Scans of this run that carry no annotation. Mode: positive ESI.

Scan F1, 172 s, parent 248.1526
225.091  999
248.153  904
229.203  468
155.117  319
226.095  248
119.051  130
240.141  99
227.148  94
129.141  93
112.113  79
120.054  63
239.105  60
156.119  54
163.038  54
181.065  43
211.074  42
230.205  41
186.091  37
167.086  33
227.102  32
113.074  31
197.093  31
105.071  27
223.082  26
190.026  25
207.075  25
182.073  24
210.067  24

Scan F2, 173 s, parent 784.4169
784.411  999
613.335  735
133.087  667
177.112  613
495.290  569
591.360  370
89.059  332
467.271  201
782.281  196
317.064  158
90.062  133
221.133  133
210.085  131
271.063  131
285.109  131
397.093  122
496.307  122
782.467  122
297.111  120
91.075  117
219.128  117
315.195  112
352.653  112
491.133  112
619.140  112
590.272  101
592.384  101
219.087  98

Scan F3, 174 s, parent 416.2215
89.060  999
133.085  798
135.021  406
134.050  243
200.090  204
109.005  182
341.181  182
168.074  168
273.125  162
116.073  157
140.074  157
203.119  157
209.093  148
222.109  145
277.120  140
295.156  137
319.104  131
208.088  129
285.105  129
329.165  129
120.074  126
205.101  123
181.050  118
287.174  118
399.160  118
95.072  115
153.031  109
284.140  109

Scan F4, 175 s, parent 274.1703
89.061  999
133.086  958
177.113  420
124.081  263
102.067  241
155.101  171
146.095  138
80.055  133
221.134  98
134.091  64
164.106  48
131.066  46
107.076  44
90.064  42
111.073  31
178.117  30
257.130  30
91.078  28
199.124  27
239.151  26
207.926  25
103.071  25
219.126  24
272.061  24
81.056  23
120.076  23
200.106  23
123.890  21

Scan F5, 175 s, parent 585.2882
585.290  999
583.293  625
89.060  17
583.221  14
293.147  11
275.111  10
547.333  9
495.246  9
539.270  8
363.162  8
451.219  7
393.213  7
252.080  7
229.157  6

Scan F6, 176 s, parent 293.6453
271.131  999
207.054  464
277.096  438
251.080  399
233.069  304
161.064  300
189.044  259
249.118  221
183.079  208
218.098  206
196.087  203
163.028  181
205.092  175
89.060  172
227.104  150
240.114  137
174.076  115
145.018  105
139.052  102
181.039  90
152.062  65
262.123  57
231.052  55
278.096  52
102.093  48
252.085  46
227.075  45

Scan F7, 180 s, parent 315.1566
315.157  999
293.144  104
251.080  69
277.097  68
207.056  53
233.071  52
271.131  40
196.086  35
189.044  28
218.099  25
174.073  25
183.078  25
181.038  25
161.065  23
89.060  23
145.018  20
240.112  20
163.027  20
227.107  19
225.062  16
249.117  14
205.090  13
120.080  12
278.097  12
262.126  10
139.054  10
259.085  10
221.145  10

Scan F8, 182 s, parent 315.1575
315.157  999
293.144  149
207.056  97
89.059  89
133.084  60
277.098  52
251.081  50
188.106  46
233.069  39
144.078  38
271.129  38
163.030  36
174.075  34
145.017  31
166.090  28
189.040  27
205.095  26
177.113  26
196.089  24
283.175  24
307.173  23
161.064  23
240.113  22
124.080  22
296.180  21
218.101  19
221.139  19
249.115  19

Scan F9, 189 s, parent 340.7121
89.060  999
133.086  726
177.112  331
102.068  243
155.099  232
124.081  213
80.055  154
146.095  117
199.125  75
87.045  64
221.141  50
111.073  41
164.106  32
134.090  31
142.091  27
90.063  26
168.110  24
107.070  22
178.113  18
156.106  18
283.174  16
175.098  15
195.120  15
265.171  14
159.100  14
135.118  12
243.149  10
91.076  10

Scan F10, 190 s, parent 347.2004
133.085  999
89.060  798
177.112  531
102.068  418
103.038  283
80.054  251
221.138  251
155.105  227
124.080  212
146.094  200
131.070  164
90.063  157
87.045  116
193.051  113
104.043  111
199.127  106
302.157  97
180.102  96
107.071  94
202.102  94
126.037  92
147.064  92
253.146  92
84.082  89
86.098  89
285.134  89
190.124  85
123.047  84

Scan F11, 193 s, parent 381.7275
89.060  999
133.085  784
177.110  312
166.091  306
144.078  280
188.103  238
373.214  237
362.727  184
210.117  164
199.125  104
217.106  103
103.038  98
80.056  96
362.223  89
155.099  87
221.140  82
173.081  77
243.154  74
102.068  72
90.064  71
134.089  67
232.129  62
175.099  61
87.043  49
351.204  45
254.144  44
363.232  39
110.072  37

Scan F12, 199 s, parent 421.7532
133.087  999
89.060  839
177.114  525
221.139  404
406.250  281
155.099  268
414.766  252
87.043  251
103.038  220
199.126  161
166.093  130
206.113  130
228.131  110
265.166  105
243.153  99
131.069  99
191.088  87
406.753  84
124.081  80
144.079  78
184.101  75
417.240  74
415.258  71
235.117  67
175.094  61
164.104  60
272.157  58
90.064  54

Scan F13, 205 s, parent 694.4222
694.421  999
87.044  559
89.059  275
133.087  204
677.387  181
177.112  109
376.174  100
678.403  93
691.313  92
672.541  68
219.127  64
553.578  59
391.245  58
375.196  57
180.105  55
359.120  55
187.113  53
387.734  53
528.239  53
218.119  52
498.143  52
224.094  51
257.174  50
371.697  50
360.065  49
440.303  48
636.300  48
185.166  46

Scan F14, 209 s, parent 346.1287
136.039  999
154.050  307
149.061  285
193.087  268
344.241  263
131.049  122
293.214  65
346.130  65
308.223  56
194.086  43
262.211  43
326.232  42
328.205  36
123.043  36
150.068  36
177.107  35
163.073  32
123.083  32
159.107  31
223.112  31
319.812  30
177.081  29
187.112  29
195.105  29
223.190  29
327.190  29
328.119  29
147.081  28

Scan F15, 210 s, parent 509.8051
89.059  999
133.087  998
177.112  372
103.040  326
221.138  248
131.071  224
494.297  197
265.170  190
502.814  181
508.256  160
166.090  112
503.335  109
396.322  104
243.148  101
501.288  101
87.045  100
191.093  98
147.062  97
217.107  94
144.082  87
323.169  80
90.064  69
206.113  69
239.149  68
261.136  67
501.792  67
199.125  66
155.101  64

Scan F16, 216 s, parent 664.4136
664.406  999
101.060  919
89.061  197
133.086  173
647.379  158
648.383  149
662.375  95
627.196  81
293.142  69
133.105  63
437.238  59
660.901  59
145.088  57
210.135  57
185.134  55
303.170  55
549.323  55
547.328  54
208.119  52
233.137  52
161.060  51
653.394  51
364.199  49
661.291  49
399.244  48
423.148  47
438.259  46
85.028  44

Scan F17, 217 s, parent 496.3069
398.343  999
184.074  924
496.308  433
399.345  353
478.286  102
104.108  97
124.999  94
185.079  71
255.103  47
494.213  47
416.350  46
89.060  45
400.356  43
223.116  36
303.139  34
373.184  33
179.093  32
315.863  32
95.048  31
303.169  31
313.161  31
305.128  30
479.293  30
229.096  29
210.121  28
197.103  28
259.092  28
86.099  27

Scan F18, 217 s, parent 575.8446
89.060  999
133.085  922
177.114  411
103.040  370
243.152  303
569.366  235
144.074  223
573.254  223
568.865  200
188.108  194
250.142  191
225.123  185
117.092  176
453.233  170
387.130  156
210.123  153
572.838  150
297.145  135
574.289  135
135.120  129
180.102  129
263.141  129
327.193  129
459.329  129
286.141  126
424.195  126
142.098  123
516.336  123

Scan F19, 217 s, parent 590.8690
133.085  999
89.060  638
177.113  513
221.139  359
243.153  230
265.165  213
590.866  213
589.309  197
131.071  116
155.101  112
199.127  110
134.089  97
87.043  94
254.144  87
175.097  83
188.107  79
588.347  75
582.349  73
124.083  69
102.067  65
103.038  65
166.089  64
587.835  63
397.243  61
232.135  61
295.696  60
583.352  55
80.056  54

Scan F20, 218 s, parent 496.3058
184.074  999
398.342  776
496.300  273
478.288  159
399.343  110
104.107  90
125.000  60
133.085  49
89.059  45
494.222  44
479.265  38
475.349  36
86.099  35
222.118  35
416.356  34
493.245  33
188.071  31
185.070  31
84.083  30
494.299  30
166.060  29
169.133  28
493.178  27
345.216  26
388.172  24
417.356  24
480.307  24
124.080  23

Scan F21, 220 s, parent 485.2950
115.076  999
485.300  705
360.145  449
89.061  368
133.087  263
166.085  186
482.251  161
116.079  159
483.261  155
483.329  152
137.061  142
110.073  127
304.148  125
483.233  119
302.126  112
156.076  110
466.305  102
185.062  100
185.117  97
346.126  97
202.095  95
428.152  93
363.690  91
423.212  91
211.130  87
229.119  87
161.140  82
210.118  80

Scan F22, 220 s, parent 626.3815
623.031  999
89.060  676
133.085  436
177.113  355
624.034  287
199.126  156
622.035  138
221.139  136
243.153  133
102.067  103
146.093  103
624.379  94
124.082  85
623.867  84
155.101  70
103.040  69
190.117  68
287.175  67
541.003  61
188.105  60
175.094  59
478.995  54
540.011  54
283.175  52
178.112  51
291.940  51
287.945  49
117.090  48

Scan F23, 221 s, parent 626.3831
623.033  999
133.087  320
624.035  301
89.059  292
177.113  283
221.139  164
155.098  154
245.937  132
243.151  128
199.125  115
265.160  112
103.041  104
622.031  89
247.931  84
166.091  80
274.932  76
626.389  67
269.940  66
606.365  63
271.934  62
540.008  61
229.157  57
332.957  55
624.274  55
541.013  54
102.067  53
329.951  53
173.079  52

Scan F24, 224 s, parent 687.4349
687.434  999
89.060  791
133.085  740
678.916  571
177.111  447
679.922  422
679.424  307
221.136  297
124.081  293
681.397  257
254.143  158
613.336  151
683.373  142
134.090  140
670.402  135
685.281  135
229.129  128
80.055  122
90.065  119
680.365  110
295.692  108
459.292  108
145.099  99
685.350  99
414.163  92
166.089  88
481.283  86
238.123  83

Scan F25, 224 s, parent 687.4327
133.085  999
89.060  734
687.436  707
678.921  487
177.113  317
265.165  224
155.098  216
87.043  201
681.415  195
679.922  162
124.082  153
679.420  153
221.143  151
178.116  141
183.115  135
681.903  118
210.109  116
356.171  116
679.391  112
123.079  110
144.082  106
353.182  106
471.265  104
103.040  100
190.080  100
343.170  100
640.782  100
667.322  100

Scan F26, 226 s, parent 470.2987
468.307  999
345.144  383
89.060  339
215.128  305
177.113  236
133.087  183
156.076  179
422.301  167
346.146  149
221.141  131
468.213  103
467.287  96
102.068  95
110.072  95
216.131  80
435.269  79
453.274  76
87.045  74
124.080  72
243.151  71
119.087  54
375.362  40
157.062  39
209.119  37
423.303  37
305.196  34
467.250  34
451.269  33

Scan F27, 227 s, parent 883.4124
883.414  999
323.095  963
617.248  963
439.183  346
298.103  277
618.254  264
422.160  256
291.064  216
589.252  160
201.059  147
324.102  146
440.190  131
493.200  128
267.175  117
295.096  115
251.147  114
179.070  88
325.110  88
590.252  88
317.143  86
250.147  83
256.057  79
315.131  79
264.073  78
313.111  78
137.059  77
195.104  77
389.223  75

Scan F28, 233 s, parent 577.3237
300.158  999
301.162  254
89.059  206
575.323  142
298.167  77
147.041  76
575.280  73
221.140  68
489.946  67
270.188  59
177.110  56
360.223  55
436.204  53
146.083  52
574.292  50
175.075  48
217.135  48
105.072  47
384.196  47
557.139  47
221.107  46
377.221  45
557.345  45
133.081  43
250.027  42
437.259  42
213.163  41
407.244  41

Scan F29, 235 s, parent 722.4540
722.454  999
115.076  602
705.435  146
430.330  112
133.086  69
719.466  47
89.061  45
301.155  44
116.079  42
436.253  42
720.379  39
177.093  38
580.384  38
331.186  37
510.332  35
541.652  35
536.872  33
121.071  33
304.169  33
538.246  33
441.140  32
263.168  31
179.107  30
185.136  30
211.133  30
691.351  30
494.755  29
617.349  29

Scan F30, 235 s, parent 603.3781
215.128  999
303.180  250
603.380  246
89.059  205
567.339  189
259.152  187
133.088  174
585.346  140
568.343  129
241.142  91
586.351  86
221.135  79
260.164  70
87.043  68
601.346  59
347.205  58
180.102  57
178.117  56
189.109  52
304.180  51
547.341  51
229.122  46
597.334  46
185.075  45
329.190  45
298.149  44
171.101  43
198.127  43

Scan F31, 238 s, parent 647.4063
215.129  999
647.410  231
259.152  185
629.373  168
216.133  145
133.087  142
89.061  121
611.364  115
303.188  115
197.119  90
83.048  71
645.319  68
189.104  51
630.378  45
308.241  43
329.191  43
643.992  43
390.237  41
438.900  41
645.393  41
508.957  40
589.322  40
347.206  39
644.248  39
117.092  39
416.242  38
644.318  38
181.061  37

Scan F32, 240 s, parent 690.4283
215.128  999
690.423  977
655.400  168
133.084  148
303.179  130
131.084  124
673.402  112
239.136  101
216.134  100
259.158  96
197.111  93
149.098  89
212.131  89
246.979  89
674.408  84
660.907  81
123.078  74
369.196  74
391.241  74
405.930  74
81.033  72
481.789  72
285.167  70
479.268  67
688.369  67
159.086  65
649.773  65
395.234  64

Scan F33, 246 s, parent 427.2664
427.266  999
355.260  282
425.173  253
356.271  140
425.312  119
238.158  111
351.081  104
215.126  97
319.229  90
162.127  82
301.226  79
227.171  78
374.280  76
113.020  67
175.129  65
243.097  62
158.104  61
335.221  61
389.269  61
118.087  58
238.112  58
410.235  53
164.107  52
181.129  52
365.164  52
382.164  52
390.187  52
257.189  50

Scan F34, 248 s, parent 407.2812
389.268  999
353.245  561
325.257  502
371.259  490
390.265  350
171.116  197
145.099  186
405.225  181
199.151  165
159.118  156
243.139  156
245.153  142
373.257  131
335.238  115
407.283  115
241.152  105
213.167  103
271.169  101
253.192  99
91.053  94
372.269  94
280.122  87
225.165  85
183.116  82
181.120  80
211.126  80
297.259  80
131.089  78

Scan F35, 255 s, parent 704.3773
343.166  999
591.320  893
592.321  431
344.170  325
466.232  150
177.110  110
345.170  95
133.086  91
467.237  78
593.328  70
468.251  59
303.177  55
212.120  51
439.197  50
270.135  49
220.089  47
149.094  46
164.070  46
289.157  46
445.241  43
702.384  42
336.873  41
128.067  40
199.132  40
241.128  39
325.157  39
102.066  37
175.111  37

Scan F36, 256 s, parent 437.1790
437.184  999
377.156  417
383.289  329
251.178  283
419.318  213
401.308  207
187.154  183
347.270  180
420.229  174
383.219  171
177.053  155
401.782  149
81.069  146
287.192  146
121.103  143
257.185  143
157.103  140
420.274  137
402.308  128
129.094  122
142.035  119
328.850  119
223.146  116
229.132  116
243.136  113
298.169  113
435.318  113
265.185  110

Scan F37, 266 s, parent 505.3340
505.329  999
371.210  175
191.140  117
89.058  89
311.183  85
173.134  80
503.349  74
503.291  71
204.087  67
370.216  66
502.348  62
83.050  61
431.231  60
485.285  60
486.336  60
369.223  56
133.103  53
448.302  52
469.767  51
152.078  50
177.109  48
155.098  47
428.221  47
472.331  47
491.326  47
115.089  46
196.101  44
84.055  43

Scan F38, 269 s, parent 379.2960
379.291  999
361.283  675
362.288  319
344.261  215
273.187  94
345.271  78
245.195  68
360.249  58
255.173  55
194.190  48
203.115  47
135.083  43
361.790  43
301.162  42
117.076  41
144.053  40
254.191  40
131.089  39
161.062  39
241.179  39
274.191  39
363.277  39
121.104  38
151.078  38
215.145  38
243.194  38
115.081  37
175.115  37

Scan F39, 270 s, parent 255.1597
195.139  999
149.129  270
196.139  236
255.159  219
193.158  192
109.100  133
89.061  113
236.178  113
84.079  106
150.126  103
95.087  99
152.153  99
239.161  99
135.119  92
147.111  89
167.144  86
151.150  79
113.062  75
238.178  75
153.092  72
236.223  62
173.079  55
239.136  55

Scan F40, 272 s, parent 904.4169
904.419  999
385.094  679
429.124  647
193.050  296
89.060  255
237.077  246
473.150  246
430.120  202
887.393  196
429.261  193
341.066  184
640.143  171
289.120  162
314.266  152
295.143  143
627.078  143
337.176  134
183.111  131
330.181  131
138.041  128
310.183  128
247.179  125
133.088  121
213.130  121
161.098  118
263.090  118
357.275  118
397.289  118

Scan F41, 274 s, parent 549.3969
549.401  999
547.362  148
413.207  107
547.309  104
133.105  100
339.267  90
121.101  80
529.208  80
303.094  76
89.059  74
395.225  73
175.123  68
116.068  67
210.121  63
190.123  61
158.092  58
333.180  54
367.156  54
531.372  54
268.068  53
522.848  53
191.143  50
546.739  50
203.186  48
301.705  48
534.348  47
109.099  46
146.095  46

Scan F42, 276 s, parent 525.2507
351.162  999
525.250  845
253.197  496
508.353  201
522.353  176
157.100  168
507.237  158
509.344  140
523.265  129
133.099  123
254.202  123
171.116  119
409.294  117
473.320  103
273.217  101
507.271  101
227.165  100
255.214  100
143.086  98
353.169  98
107.084  94
523.347  94
301.211  92
523.204  92
213.162  84
271.208  84
311.218  84
355.262  84

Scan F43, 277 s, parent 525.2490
351.162  999
525.254  851
253.197  447
509.348  416
157.100  404
159.116  307
508.341  248
149.130  225
490.335  225
352.168  211
287.171  194
523.317  194
254.204  191
158.104  185
523.345  182
91.053  165
413.473  165
463.185  159
221.141  157
431.269  148
268.221  145
147.119  142
329.029  142
152.038  137
513.819  137
522.302  137
121.102  134
327.241  134

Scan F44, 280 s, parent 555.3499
357.280  999
358.283  490
375.287  105
215.178  68
376.289  66
195.139  64
235.166  53
339.269  45
189.161  44
133.104  44
177.115  37
340.268  35
150.136  34
187.152  33
358.186  33
359.289  33
207.132  32
230.201  32
175.155  31
229.196  31
553.353  31
222.156  30
358.239  29
243.211  29
89.061  28
169.121  28
185.126  28
147.118  28

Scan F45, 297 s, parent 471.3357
171.138  999
453.307  153
172.142  100
454.308  44
471.335  33
89.060  31
133.086  30
177.112  16
173.144  11

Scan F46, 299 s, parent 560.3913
171.138  999
558.384  369
541.359  199
172.142  105
542.364  50
133.087  49
89.059  40
177.112  25
560.391  21
303.215  13
543.367  10

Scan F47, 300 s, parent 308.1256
308.129  999
253.152  176
133.102  111
244.149  100
139.111  97
179.196  97
91.065  94
135.043  94
300.191  94
247.170  91
275.039  91
244.118  88
290.890  88
141.069  85
163.071  85
144.976  79
249.137  73
261.025  73
291.007  73
225.118  70
254.052  70
234.183  67
273.187  64
289.263  64
264.140  62
215.174  56
147.117  50
186.119  50

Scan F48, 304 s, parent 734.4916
171.139  999
734.490  571
172.142  147
89.060  71
717.462  59
691.325  57
215.165  36
718.459  35
133.085  34
177.111  30
533.369  25
731.420  21
255.116  19
538.787  18
533.315  17
569.859  17
719.457  16
303.215  16
105.070  16
121.070  16
131.069  16
195.029  15
348.223  14
265.167  14
309.257  14
374.273  14
614.415  13
358.233  13

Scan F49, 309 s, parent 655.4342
371.259  999
389.269  708
325.256  467
655.435  327
372.262  278
353.250  170
343.125  161
326.265  153
653.285  148
390.275  131
267.177  129
307.233  129
321.160  129
89.061  119
171.141  108
373.264  108
550.276  102
98.986  100
149.137  100
133.087  93
329.197  91
514.711  91
266.198  89
415.223  85
213.160  81
217.123  81
280.235  78
165.125  76

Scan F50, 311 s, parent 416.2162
119.086  999
135.080  198
120.089  159
416.214  38
281.137  27
136.084  19
281.174  17
161.131  17
133.067  16
147.065  16
117.070  16
282.139  14
341.195  13
107.086  12
129.053  11
127.037  10

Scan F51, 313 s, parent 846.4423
415.212  999
119.086  484
416.216  431
432.237  413
281.136  225
135.081  194
120.089  133
461.181  132
243.155  86
417.217  86
282.146  80
432.180  71
437.198  65
457.351  62
830.415  59
837.021  59
147.075  58
348.193  57
413.293  55
463.192  55
843.463  55
95.051  54
530.348  54
537.799  54
185.124  52
433.249  52
131.076  51
242.203  51

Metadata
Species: Homo sapiens
Mass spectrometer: maXis impact HD
Preparation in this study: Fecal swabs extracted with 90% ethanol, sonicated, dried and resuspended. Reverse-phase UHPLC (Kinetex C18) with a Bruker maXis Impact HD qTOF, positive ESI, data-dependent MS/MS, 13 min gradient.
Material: stool (fecal swab)
Method: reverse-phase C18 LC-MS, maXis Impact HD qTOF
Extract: 90% ethanol-water
Dataset: American Gut Phase 1 - Metabolomics
